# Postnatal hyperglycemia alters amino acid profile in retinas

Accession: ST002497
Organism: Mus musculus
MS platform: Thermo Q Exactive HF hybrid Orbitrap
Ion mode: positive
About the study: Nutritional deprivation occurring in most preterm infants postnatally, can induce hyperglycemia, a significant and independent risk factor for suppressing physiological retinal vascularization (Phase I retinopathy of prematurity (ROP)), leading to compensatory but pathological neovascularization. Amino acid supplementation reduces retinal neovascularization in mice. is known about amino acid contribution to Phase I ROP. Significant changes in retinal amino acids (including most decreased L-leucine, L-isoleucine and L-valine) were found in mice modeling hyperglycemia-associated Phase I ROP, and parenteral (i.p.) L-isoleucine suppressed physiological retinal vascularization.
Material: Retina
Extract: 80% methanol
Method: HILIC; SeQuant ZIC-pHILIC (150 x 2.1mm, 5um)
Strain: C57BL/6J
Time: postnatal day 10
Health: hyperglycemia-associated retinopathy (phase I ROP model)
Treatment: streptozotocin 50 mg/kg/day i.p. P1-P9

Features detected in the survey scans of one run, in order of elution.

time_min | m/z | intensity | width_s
12.77 | 214.0905 | 2.5e5 | 132
12.77 | 142.0575 | 2.4e5 | 19
12.77 | 192.0498 | 8.9e4 | 12
12.77 | 372.0450 | 8.0e4 | 15
12.77 | 271.1045 | 7.4e4 | 26
12.77 | 293.0909 | 6.5e4 | 17
12.77 | 348.0698 | 6.5e4 | 21
12.77 | 381.0218 | 6.1e4 | 11
12.77 | 261.1187 | 5.7e4 | 13
12.77 | 210.0605 | 5.4e4 | 30
12.77 | 422.9782 | 5.3e4 | 17
12.77 | 74.0607 | 5.1e4 | 138
12.77 | 296.0970 | 4.8e4 | 24
12.77 | 277.1815 | 4.0e4 | 5
12.77 | 620.0185 | 4.0e4 | 7
12.79 | 338.0759 | 2.2e5 | 13
12.79 | 309.0939 | 1.5e5 | 67
12.79 | 97.0289 | 1.3e5 | 16
12.79 | 465.0780 | 1.2e5 | 13
12.79 | 248.0526 | 7.4e4 | 26
12.79 | 223.0921 | 5.7e4 | 13
12.79 | 213.0154 | 5.2e4 | 16
12.79 | 478.9990 | 4.4e4 | 8
12.79 | 449.8796 | 4.2e4 | 15
12.79 | 163.0612 | 4.1e4 | 33
12.82 | 112.0509 | 2.9e5 | 13
12.82 | 141.9960 | 2.4e5 | 11
12.82 | 221.0764 | 2.0e5 | 15
12.82 | 240.0028 | 1.3e5 | 12
12.82 | 337.9795 | 5.6e4 | 13
12.89 | 116.0110 | 1.4e5 | 16
12.89 | 299.9696 | 8.9e4 | 23
12.89 | 241.0307 | 5.6e4 | 15
12.89 | 87.0923 | 4.5e4 | 30
12.89 | 218.9839 | 4.1e4 | 36
12.89 | 422.0357 | 4.1e4 | 15
12.91 | 270.0638 | 2.5e5 | 15
12.91 | 98.9847 | 2.1e5 | 18
12.91 | 243.0261 | 1.7e5 | 26
12.91 | 140.0108 | 8.6e4 | 19
12.91 | 459.9024 | 7.4e4 | 11
12.91 | 248.0872 | 6.0e4 | 20
12.91 | 379.9360 | 5.8e4 | 22
12.91 | 402.0558 | 5.4e4 | 16
12.91 | 502.9445 | 4.7e4 | 14
12.91 | 196.9608 | 4.3e4 | 16
12.93 | 278.0632 | 7.8e4 | 26
12.93 | 184.0291 | 4.8e4 | 10
12.93 | 416.8602 | 4.6e4 | 14
12.98 | 334.1175 | 8.9e4 | 15
12.98 | 336.8936 | 6.8e4 | 19
12.98 | 88.1127 | 5.9e4 | 19
12.98 | 353.9203 | 5.2e4 | 20
13.00 | 335.0733 | 2.6e5 | 12
13.00 | 256.9274 | 1.4e5 | 24
13.00 | 109.0288 | 7.2e4 | 14
13.05 | 304.0788 | 1.1e5 | 16
13.05 | 358.8756 | 4.0e4 | 18
13.07 | 171.0052 | 5.3e4 | 12
13.07 | 152.0705 | 4.1e4 | 13
13.09 | 279.6856 | 9.4e4 | 28
13.09 | 278.9093 | 6.4e4 | 23
13.09 | 198.0758 | 6.1e4 | 18
13.14 | 257.0892 | 8.2e4 | 16
13.16 | 233.1129 | 3.4e5 | 12
13.16 | 176.9614 | 2.0e5 | 37
13.16 | 240.9245 | 5.1e4 | 23
13.18 | 261.0366 | 1.6e5 | 15
13.18 | 310.1127 | 1.2e5 | 15
13.18 | 572.2705 | 4.8e4 | 15
13.20 | 142.9481 | 1.6e5 | 23
13.20 | 758.7727 | 7.2e4 | 22
13.20 | 283.0185 | 7.1e4 | 26
13.20 | 469.0493 | 6.3e4 | 12
13.20 | 329.1563 | 5.7e4 | 15
13.20 | 198.9432 | 4.7e4 | 27
13.20 | 346.0405 | 3.7e4 | 13
13.22 | 948.4649 | 2.2e5 | 27
13.22 | 948.2144 | 2.0e5 | 27
13.22 | 273.0365 | 1.8e5 | 15
13.22 | 219.0050 | 1.1e5 | 13
13.22 | 313.0289 | 1.1e5 | 13
13.22 | 237.0154 | 9.5e4 | 15
13.22 | 389.1315 | 9.0e4 | 15
13.22 | 758.9723 | 7.2e4 | 27
13.22 | 308.0740 | 6.3e4 | 13
13.22 | 285.1205 | 4.7e4 | 28
13.22 | 759.3740 | 3.8e4 | 25
13.25 | 508.0029 | 4.6e5 | 18
13.25 | 947.9639 | 1.1e5 | 26
13.25 | 291.0470 | 4.9e4 | 12
13.25 | 529.9849 | 3.8e4 | 18
13.27 | 136.0618 | 1.4e5 | 129
13.27 | 184.0274 | 5.2e4 | 23
13.27 | 218.1244 | 5.0e4 | 14
13.27 | 101.1078 | 3.8e4 | 22
13.27 | 758.5725 | 3.7e4 | 25
13.29 | 205.0817 | 1.8e5 | 15
13.29 | 948.7154 | 1.6e5 | 28
13.29 | 316.0787 | 8.7e4 | 14
13.29 | 321.0576 | 5.9e4 | 15
13.29 | 759.1730 | 4.4e4 | 29
13.32 | 303.0471 | 1.7e5 | 14
13.32 | 262.0502 | 1.1e5 | 44
13.32 | 948.9646 | 9.3e4 | 39
13.32 | 343.0396 | 5.5e4 | 14
13.32 | 949.2153 | 3.8e4 | 47
13.34 | 522.2028 | 1.1e5 | 26
13.34 | 777.6336 | 5.3e4 | 22
13.34 | 184.1189 | 5.0e4 | 22
13.34 | 212.1514 | 4.7e4 | 25
13.36 | 276.1549 | 2.5e5 | 18
13.36 | 777.8837 | 7.4e4 | 19
13.36 | 527.1581 | 3.8e4 | 21
13.39 | 589.0442 | 1.9e5 | 14
13.39 | 665.0393 | 6.5e4 | 14
13.39 | 310.0863 | 5.1e4 | 74
13.39 | 567.0622 | 3.8e4 | 13
13.39 | 708.0813 | 3.6e4 | 13
13.41 | 213.0981 | 4.1e5 | 132
13.41 | 426.9910 | 6.4e4 | 16
13.41 | 190.1183 | 6.3e4 | 14
13.41 | 184.0285 | 5.3e4 | 25
13.43 | 359.0843 | 1.9e5 | 11
13.43 | 562.1546 | 1.2e5 | 13
13.43 | 484.1164 | 6.0e4 | 19
13.43 | 182.0811 | 5.0e4 | 88
13.46 | 244.0788 | 4.9e5 | 18
13.46 | 233.1492 | 2.0e5 | 13
13.46 | 180.0444 | 1.0e5 | 17
13.46 | 219.1336 | 8.8e4 | 14
13.46 | 105.0427 | 5.9e4 | 42
13.46 | 158.0268 | 4.5e4 | 11
13.48 | 383.1155 | 1.3e5 | 19
13.48 | 366.0959 | 9.3e4 | 13
13.48 | 278.0211 | 6.1e4 | 11
13.48 | 215.1573 | 3.9e4 | 4
13.48 | 231.0107 | 3.8e4 | 18
13.48 | 134.0270 | 3.8e4 | 15
13.50 | 262.1393 | 4.9e4 | 15
13.50 | 88.0221 | 4.7e4 | 16
13.50 | 295.9959 | 4.1e4 | 15
13.53 | 191.0660 | 5.1e5 | 14
13.53 | 304.1610 | 1.1e5 | 18
13.53 | 245.0562 | 6.0e4 | 18
13.57 | 291.1187 | 3.4e5 | 12
13.57 | 319.1130 | 6.5e4 | 16
13.59 | 706.3692 | 1.2e5 | 29
13.59 | 617.6980 | 9.7e4 | 25
13.59 | 618.4491 | 7.4e4 | 19
13.59 | 505.0841 | 6.8e4 | 13
13.59 | 572.7671 | 5.3e4 | 19
13.59 | 572.5185 | 4.1e4 | 37
13.62 | 617.8231 | 2.2e5 | 36
13.62 | 727.1232 | 2.2e5 | 9
13.62 | 618.1990 | 2.1e5 | 37
13.62 | 365.0620 | 8.2e4 | 12
13.62 | 462.0418 | 8.0e4 | 13
13.62 | 749.1049 | 4.8e4 | 11
13.62 | 823.7624 | 4.5e4 | 18
13.64 | 334.1239 | 3.0e5 | 12
13.64 | 706.0829 | 1.5e5 | 41
13.64 | 442.0421 | 7.5e4 | 13
13.64 | 212.0393 | 5.0e4 | 26
13.64 | 538.0831 | 4.7e4 | 12
13.64 | 823.5967 | 4.4e4 | 16
13.66 | 618.0736 | 2.7e5 | 36
13.66 | 706.2263 | 1.6e5 | 33
13.73 | 744.0824 | 1.6e5 | 16
13.73 | 290.1452 | 4.3e4 | 18
13.75 | 372.5443 | 2.5e5 | 14
13.75 | 668.1557 | 5.7e4 | 12
13.78 | 283.0183 | 2.4e5 | 18
13.78 | 225.0155 | 1.9e5 | 14
13.78 | 305.1930 | 1.2e5 | 8
13.78 | 124.0871 | 1.1e5 | 439
13.78 | 277.1847 | 9.9e4 | 12
13.78 | 705.7969 | 5.5e4 | 19
13.78 | 212.1498 | 4.3e4 | 13
13.80 | 278.0630 | 4.9e5 | 15
13.80 | 261.0366 | 4.2e5 | 17
13.80 | 617.9485 | 3.0e5 | 37
13.80 | 337.1711 | 2.4e5 | 15
13.80 | 243.0261 | 1.5e5 | 14
13.80 | 618.3240 | 1.3e5 | 29
13.80 | 127.0391 | 1.1e5 | 13
13.80 | 123.0554 | 1.1e5 | 31
13.80 | 706.5126 | 6.4e4 | 32
13.80 | 447.0382 | 5.6e4 | 17
13.80 | 587.1096 | 5.4e4 | 13
13.80 | 488.1637 | 5.3e4 | 17
13.80 | 111.0920 | 4.3e4 | 35
13.80 | 350.2733 | 4.2e4 | 10
13.80 | 618.5747 | 4.2e4 | 23
13.80 | 549.2870 | 3.7e4 | 21
13.83 | 287.0868 | 3.0e5 | 11
13.83 | 408.1607 | 2.7e5 | 14
13.83 | 277.0200 | 1.4e5 | 11
13.83 | 102.0554 | 1.2e5 | 14
13.83 | 705.9394 | 1.1e5 | 37
13.83 | 538.1674 | 1.0e5 | 17
13.83 | 98.9847 | 9.7e4 | 17
13.83 | 609.1881 | 9.6e4 | 10
13.83 | 626.2151 | 6.9e4 | 9
13.83 | 375.1142 | 6.3e4 | 15
13.83 | 241.0814 | 6.2e4 | 13
13.83 | 320.1082 | 5.8e4 | 15
13.83 | 88.0399 | 5.3e4 | 14
13.83 | 446.1166 | 5.1e4 | 15
13.83 | 269.0765 | 5.1e4 | 14
13.83 | 706.6560 | 4.9e4 | 34
13.83 | 451.1665 | 4.7e4 | 14
13.83 | 158.0446 | 4.5e4 | 14
13.83 | 351.1527 | 4.4e4 | 14
13.83 | 214.0706 | 4.4e4 | 13
13.83 | 260.0526 | 4.1e4 | 15
13.83 | 565.1274 | 4.0e4 | 10
13.85 | 84.0450 | 5.0e5 | 14
13.85 | 343.0533 | 2.3e5 | 17
13.85 | 322.1240 | 1.5e5 | 11
13.85 | 306.0952 | 1.1e5 | 11
13.85 | 278.0997 | 7.6e4 | 14
13.85 | 260.0761 | 7.3e4 | 14
13.85 | 475.2032 | 6.6e4 | 14
13.85 | 304.0245 | 6.4e4 | 13
13.85 | 603.1756 | 5.3e4 | 10
13.85 | 295.1493 | 4.7e4 | 26
13.85 | 245.0763 | 4.7e4 | 12
13.87 | 299.0846 | 3.9e5 | 14
13.87 | 309.1650 | 1.3e5 | 15
13.87 | 304.9986 | 8.8e4 | 10
13.87 | 278.1002 | 7.6e4 | 6
13.87 | 350.0355 | 4.2e4 | 10
13.90 | 352.1166 | 7.6e4 | 15
13.90 | 349.0612 | 5.7e4 | 17
13.92 | 263.0869 | 2.3e5 | 19
13.92 | 186.9999 | 1.4e5 | 21
13.94 | 404.0249 | 2.7e5 | 16
13.94 | 449.0766 | 2.7e5 | 15
13.94 | 431.1018 | 2.2e5 | 14
13.94 | 334.0350 | 2.1e5 | 15
13.96 | 212.1507 | 4.5e4 | 15
13.96 | 356.0169 | 3.7e4 | 13
13.96 | 453.0837 | 3.7e4 | 13
13.96 | 426.0068 | 3.7e4 | 17
13.98 | 208.9818 | 5.2e4 | 24
14.01 | 347.1667 | 5.6e4 | 15
14.03 | 243.0736 | 2.5e5 | 36
14.03 | 104.1264 | 1.5e5 | 7
14.05 | 104.1262 | 1.8e5 | 5
14.05 | 74.0854 | 5.5e4 | 11
14.05 | 684.2554 | 4.9e4 | 32
14.05 | 74.1085 | 4.4e4 | 12
14.07 | 104.0879 | 2.7e5 | 5
14.07 | 291.0816 | 1.8e5 | 14
14.07 | 336.1394 | 1.2e5 | 12
14.07 | 313.0635 | 1.1e5 | 14
14.10 | 104.0883 | 3.2e5 | 7
14.12 | 142.9478 | 3.6e5 | 24
14.12 | 249.0712 | 1.2e5 | 11
14.12 | 105.1042 | 1.2e5 | 7
14.12 | 265.0554 | 5.9e4 | 30
14.12 | 993.3043 | 4.0e4 | 18
14.14 | 537.0983 | 1.0e5 | 16
14.14 | 114.1279 | 8.0e4 | 27
14.14 | 240.9244 | 6.1e4 | 26
14.14 | 192.0498 | 5.6e4 | 13
14.16 | 262.9063 | 8.4e4 | 24
14.16 | 220.9249 | 7.2e4 | 24
14.16 | 308.1080 | 4.7e4 | 18
14.16 | 300.8911 | 4.4e4 | 25
14.16 | 622.0704 | 3.8e4 | 10
14.19 | 290.0976 | 1.4e5 | 20
14.19 | 319.1606 | 6.8e4 | 18
14.19 | 164.0080 | 5.8e4 | 28
14.19 | 205.1179 | 5.7e4 | 16
14.21 | 104.0491 | 2.3e5 | 8
14.21 | 104.1648 | 1.4e5 | 7
14.24 | 104.1451 | 1.9e5 | 14
14.24 | 128.9534 | 1.0e5 | 22
14.24 | 617.8224 | 7.3e4 | 6
14.24 | 621.9450 | 5.5e4 | 46
14.24 | 993.5059 | 4.3e4 | 14
14.26 | 621.4438 | 2.8e5 | 35
14.26 | 164.9297 | 1.1e5 | 24
14.26 | 74.1087 | 8.4e4 | 21
14.28 | 710.2208 | 4.2e5 | 34
14.28 | 621.1932 | 2.6e5 | 22
14.28 | 710.3639 | 2.2e5 | 35
14.28 | 709.6478 | 1.8e5 | 27
14.28 | 198.9429 | 6.6e4 | 26
14.28 | 218.9837 | 5.2e4 | 30
14.28 | 593.0580 | 4.6e4 | 28
14.31 | 238.0375 | 4.0e5 | 13
14.31 | 104.0681 | 1.9e5 | 6
14.31 | 710.5077 | 1.2e5 | 22
14.31 | 355.0185 | 9.8e4 | 13
14.31 | 260.0195 | 5.6e4 | 11
14.31 | 377.0001 | 4.7e4 | 7
14.31 | 262.8968 | 4.0e4 | 11
14.31 | 330.0724 | 3.9e4 | 29
14.31 | 164.9202 | 3.9e4 | 11
14.31 | 183.9648 | 3.7e4 | 10
14.33 | 142.9383 | 1.1e5 | 14
14.33 | 243.6443 | 9.2e4 | 8
14.35 | 104.1652 | 2.0e5 | 14
14.35 | 104.0302 | 1.7e5 | 7
14.35 | 621.8197 | 1.1e5 | 31
14.35 | 104.0326 | 8.6e4 | 17
14.35 | 74.1083 | 5.5e4 | 19
14.38 | 104.1464 | 3.4e5 | 10
14.38 | 104.1834 | 1.5e5 | 8
14.38 | 104.1717 | 5.8e4 | 24
14.38 | 105.0731 | 3.7e4 | 10
14.40 | 621.3184 | 3.5e5 | 28
14.40 | 88.0763 | 2.6e5 | 36
14.40 | 97.9918 | 6.9e4 | 7
14.40 | 617.6958 | 5.0e4 | 9
14.40 | 258.6620 | 4.2e4 | 20
14.42 | 828.5911 | 1.3e5 | 17
14.42 | 993.3060 | 8.7e4 | 13
14.42 | 270.0577 | 4.7e4 | 13
14.42 | 226.1904 | 4.7e4 | 20
14.42 | 190.9713 | 3.9e4 | 9
14.45 | 709.7912 | 4.3e5 | 31
14.45 | 621.5691 | 2.3e5 | 32
14.45 | 828.0895 | 1.8e5 | 19
14.45 | 103.8140 | 1.6e5 | 28
14.45 | 621.0679 | 1.3e5 | 32
14.45 | 157.0796 | 7.9e4 | 9
14.45 | 277.0961 | 6.3e4 | 7
14.45 | 461.6187 | 5.5e4 | 13
14.45 | 353.4242 | 5.4e4 | 24
14.45 | 279.2482 | 5.0e4 | 22
14.45 | 904.7745 | 4.4e4 | 34
14.45 | 679.0688 | 4.2e4 | 14
14.45 | 157.0760 | 4.1e4 | 20
14.47 | 827.9218 | 1.3e5 | 36
14.47 | 710.6515 | 1.0e5 | 13
14.47 | 168.9893 | 7.3e4 | 11
14.47 | 148.0965 | 6.3e4 | 21
14.47 | 993.7047 | 5.3e4 | 22
14.47 | 993.9070 | 5.0e4 | 14
14.47 | 628.3046 | 4.7e4 | 10
14.47 | 115.4030 | 4.4e4 | 19
14.50 | 590.0892 | 1.4e5 | 14
14.50 | 248.0759 | 1.3e5 | 12
14.50 | 657.1490 | 9.2e4 | 10
14.50 | 484.2760 | 9.2e4 | 17
14.50 | 309.1649 | 8.4e4 | 14
14.50 | 844.4174 | 7.0e4 | 8
14.50 | 827.7544 | 6.9e4 | 28
14.50 | 904.7560 | 5.6e4 | 18
14.50 | 724.2166 | 5.1e4 | 14
14.50 | 724.0716 | 5.0e4 | 20
14.50 | 182.0839 | 4.9e4 | 19
14.50 | 723.9292 | 4.2e4 | 12
14.52 | 304.1609 | 3.7e5 | 12
14.52 | 290.1452 | 3.7e5 | 13
14.52 | 308.0804 | 3.5e5 | 13
14.52 | 103.8156 | 1.2e5 | 17
14.52 | 104.3997 | 1.1e5 | 20
14.52 | 127.1058 | 9.7e4 | 30
14.52 | 657.1228 | 9.5e4 | 16
14.52 | 186.9338 | 6.1e4 | 14
14.52 | 97.0766 | 6.0e4 | 17
14.52 | 484.1162 | 5.0e4 | 14
14.52 | 461.6145 | 4.8e4 | 25
14.52 | 76.0763 | 4.2e4 | 21
14.52 | 612.8843 | 4.2e4 | 10
14.52 | 613.4300 | 3.7e4 | 12
14.55 | 711.1263 | 2.2e5 | 20
14.55 | 249.0711 | 2.1e5 | 12
14.55 | 234.0766 | 1.5e5 | 75
14.55 | 245.0763 | 8.2e4 | 14
14.55 | 86.0970 | 7.6e4 | 31
14.55 | 116.1072 | 6.9e4 | 30
14.55 | 100.0762 | 5.5e4 | 22
14.55 | 271.0531 | 3.9e4 | 14
14.55 | 198.1233 | 3.6e4 | 49
14.57 | 104.1457 | 4.1e5 | 11
14.57 | 276.1548 | 2.8e5 | 12
14.57 | 844.5854 | 5.7e4 | 9
14.57 | 104.0431 | 5.5e4 | 24
14.57 | 619.1948 | 4.3e4 | 14
14.57 | 238.0989 | 3.7e4 | 29
14.59 | 104.0701 | 3.1e5 | 24
14.59 | 104.0327 | 9.2e4 | 8
14.59 | 628.3139 | 4.6e4 | 25
14.59 | 210.0969 | 4.5e4 | 21
14.59 | 161.1281 | 3.8e4 | 21
14.61 | 502.0020 | 1.0e5 | 20
14.61 | 733.1074 | 9.4e4 | 18
14.61 | 222.8044 | 7.8e4 | 13
14.61 | 617.9488 | 4.8e4 | 12
14.61 | 264.0902 | 4.8e4 | 11
14.61 | 186.9354 | 3.9e4 | 6
14.64 | 388.1092 | 1.3e5 | 9
14.64 | 710.5072 | 1.1e5 | 17
14.64 | 462.1937 | 7.5e4 | 15
